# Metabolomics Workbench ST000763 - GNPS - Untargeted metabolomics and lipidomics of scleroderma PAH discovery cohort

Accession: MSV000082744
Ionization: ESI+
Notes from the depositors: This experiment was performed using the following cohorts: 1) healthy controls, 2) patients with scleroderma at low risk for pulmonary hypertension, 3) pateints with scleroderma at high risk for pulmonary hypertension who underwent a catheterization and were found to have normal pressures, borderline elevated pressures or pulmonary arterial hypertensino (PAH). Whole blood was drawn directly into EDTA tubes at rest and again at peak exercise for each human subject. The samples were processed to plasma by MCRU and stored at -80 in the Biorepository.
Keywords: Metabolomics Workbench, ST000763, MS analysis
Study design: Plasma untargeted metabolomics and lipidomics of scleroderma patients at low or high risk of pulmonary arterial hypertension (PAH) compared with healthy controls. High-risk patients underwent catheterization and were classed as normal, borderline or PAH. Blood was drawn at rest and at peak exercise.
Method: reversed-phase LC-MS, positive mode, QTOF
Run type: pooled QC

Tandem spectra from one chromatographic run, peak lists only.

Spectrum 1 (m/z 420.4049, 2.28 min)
Main peaks (over 20%): 420.4080 403.3074 385.2976 171.1381 88.1130 | Other peaks (up to 20%): 403.2341 402.3423 355.0934 335.1815 329.1596 325.0374 312.9968 259.1521 217.0308 157.0101 129.0201

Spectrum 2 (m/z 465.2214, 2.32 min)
Main peaks (over 20%): 331.1466 235.1481 223.1484 220.1236 | Other peaks (up to 20%): 402.3364 361.2126 347.3211 313.1343 299.1187 281.1069 251.1469 237.1596 225.0684 119.0852

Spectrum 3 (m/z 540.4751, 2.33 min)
Main peaks (over 20%): 523.4198 327.2012 133.0863 | Other peaks (up to 20%): 283.1757 177.1122 89.0613

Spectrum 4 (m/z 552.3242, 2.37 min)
Main peaks (over 20%): 552.3268 88.1135 | Other peaks (up to 20%): 535.4390 535.4111 535.2916 535.2673 534.4504 524.3816 517.4249 517.3608 511.2023 499.4261 496.3449 492.3387 492.2440 478.3300 465.2170 455.1402 449.2690 331.1486 279.2289 237.1660 235.1501 226.1172 186.0788 184.0749 119.0840 104.1096

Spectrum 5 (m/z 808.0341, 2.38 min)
Main peaks (over 20%): 808.0312 546.3527 | Other peaks (up to 20%): 547.3572 487.2791

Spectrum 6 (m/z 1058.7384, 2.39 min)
Main peaks (over 20%): 1047.7384 546.3503 524.3743 | Other peaks (up to 20%): 1048.7391 917.5943 917.4312 562.3215 547.3707 538.3666 527.3724 526.3798 525.3744 487.2891 482.3364 104.1061

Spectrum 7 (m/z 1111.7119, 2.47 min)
Main peaks (over 20%): 546.3528 | Other peaks (up to 20%): 659.2835 487.2791 475.3768

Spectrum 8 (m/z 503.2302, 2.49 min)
Main peaks (over 20%): 503.2302 433.1554 377.0883 321.0310 | Other peaks (up to 20%): 323.2211 175.0155 147.0221

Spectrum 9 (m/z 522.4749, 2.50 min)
Main peaks (over 20%): 522.4730 88.1131 | Other peaks (up to 20%): 505.4464 505.4147 505.2372 505.2167 435.1591 378.1005 323.0363 184.0708 104.1080

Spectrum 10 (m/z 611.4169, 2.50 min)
Main peaks (over 20%): 611.4134 576.4695 | Other peaks (up to 20%): 594.5012 594.4728 593.4547 575.4630 558.4850 558.4590 557.4602 553.2526 540.4534 530.4528 526.2940 526.2644 524.3783 524.3590 446.3641 392.2990 355.0577 297.2388 296.2370 295.2300 281.2505 280.2468 280.2322 279.2270 278.2187 219.1699

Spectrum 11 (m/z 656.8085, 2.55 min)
Main peaks (over 20%): 656.8092 640.3110 639.3101 637.3047 583.2476 581.2426 | Other peaks (up to 20%): 654.3324 638.3093 584.2524 582.2457 527.1895 525.1796

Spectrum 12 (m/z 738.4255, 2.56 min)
Main peaks (over 20%): 738.4211 102.1288 | Other peaks (up to 20%): 637.3080 581.2442

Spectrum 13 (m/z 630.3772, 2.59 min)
Main peaks (over 20%): 630.3783 531.2734 | Other peaks (up to 20%): 411.1824 397.1996 263.1284 133.0637 119.0861 100.1137

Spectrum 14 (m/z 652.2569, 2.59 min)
Main peaks (over 20%): 635.2896 | Other peaks (up to 20%): 637.2775 616.1790 322.2154 184.0745

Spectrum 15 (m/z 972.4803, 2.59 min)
Main peaks (over 20%): 972.4777 654.3325 637.3040 | Other peaks (up to 20%): 638.3109 581.2428

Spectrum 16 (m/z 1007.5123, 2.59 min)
Main peaks (over 20%): 1007.5161 724.4072 654.3335 637.3027 | Other peaks (up to 20%): 947.5154 581.2438 370.2993 369.2962

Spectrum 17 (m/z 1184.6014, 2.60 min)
Main peaks (over 20%): 1184.5970 531.2736 | Other peaks (up to 20%): 637.3030 548.2995 397.2015

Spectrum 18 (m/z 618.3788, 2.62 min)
Main peaks (over 20%): 618.3779 88.1135 | Other peaks (up to 20%): 559.1650 531.2755

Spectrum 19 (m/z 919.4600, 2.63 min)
Main peaks (over 20%): 654.3279 638.3087 637.3046 531.2744 | Other peaks (up to 20%): 919.4554 582.2516 581.2414 548.2988 525.1866 119.0851

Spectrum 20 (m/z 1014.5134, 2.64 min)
Main peaks (over 20%): 1014.5256 738.4284 737.4146 736.4073 654.3282 638.3053 637.3038 | Other peaks (up to 20%): 975.9335 660.3028 660.2823 659.2817 656.3477 655.3260 581.2490 378.3388 377.3243 376.3220 102.1289

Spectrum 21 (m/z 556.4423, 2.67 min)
Main peaks (over 20%): 556.4383 371.2284 | Other peaks (up to 20%): 539.4117 539.3629 521.4224 471.1970 452.2297 436.1848 422.1825 421.1884 371.3102 243.2868 225.1799 177.1132 133.0877 119.0841 89.0613 88.1145

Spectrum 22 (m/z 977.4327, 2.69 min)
Main peaks (over 20%): 977.4371 837.3889 675.2527 660.2811 659.2925 637.3186 617.1724 369.3009 369.2841 | Other peaks (up to 20%): 933.3900 917.3690 915.3481 659.3204 553.2592 447.3357 165.0893

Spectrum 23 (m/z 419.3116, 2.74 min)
Main peaks (over 20%): 401.3286 401.2953 363.1649 359.2178 318.1816 293.1723 293.1518 263.2361 251.0548 167.0340 149.0269 88.1153 85.0990 | Other peaks (up to 20%): 239.2538 151.1158 133.0663 123.1222 105.0722 89.1149 71.0847 57.0745

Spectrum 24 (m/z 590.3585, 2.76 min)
Main peaks (over 20%): 531.2734 119.0858 59.0631 | Other peaks (up to 20%): 411.1813 397.1998 263.1275 133.0650

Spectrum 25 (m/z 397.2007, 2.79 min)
Main peaks (over 20%): 397.2039 263.1266 133.0637 119.0856 | Other peaks (up to 20%): 380.3293 310.1757 254.1480 247.1302 183.1270 171.1192 157.0945 135.0789 133.0989 113.0635 107.0840 102.1280 95.0919 88.1194

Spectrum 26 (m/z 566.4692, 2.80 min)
Main peaks (over 20%): 549.4478 531.4398 | Other peaks (up to 20%): 549.3436 548.4518 548.3839 548.3621 531.3905 530.3228 521.4007 513.4341 506.2834 503.4035 495.4316 495.4133 449.3593 413.3402 407.3086 405.3649 355.0694 279.2332 277.2216 273.1841 251.1986 88.1133

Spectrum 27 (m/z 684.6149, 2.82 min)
Main peaks (over 20%): 684.6092 88.1133 | Other peaks (up to 20%): 667.5452 667.4297 667.3972 649.4982 643.3016 638.1804 625.3867 624.4606 624.2991 621.4606 621.4170 616.1868 616.1688 599.4651 569.4100 564.3280 539.3593 531.2559 429.0813 403.2263 281.2473 256.2980 184.0766

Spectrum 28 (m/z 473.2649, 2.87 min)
Main peaks (over 20%): 473.2679 59.0629 | Other peaks (up to 20%): 430.2998 413.2854 413.2603 281.2416 102.1356

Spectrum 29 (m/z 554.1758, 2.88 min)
Main peaks (over 20%): 371.1007 355.0699 281.0508 223.0634 | Other peaks (up to 20%): 554.1691 537.1456 519.1372 297.0826 266.9988 207.0318

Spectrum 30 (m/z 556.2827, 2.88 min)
Main peaks (over 20%): 539.2544 373.0982 357.0675 | Other peaks (up to 20%): 556.2755 539.1443 483.1894 372.1008 371.1001 356.0694 355.0695 283.0477 281.0507 268.9966 267.0006 231.0786 225.0603 223.0628 159.0799
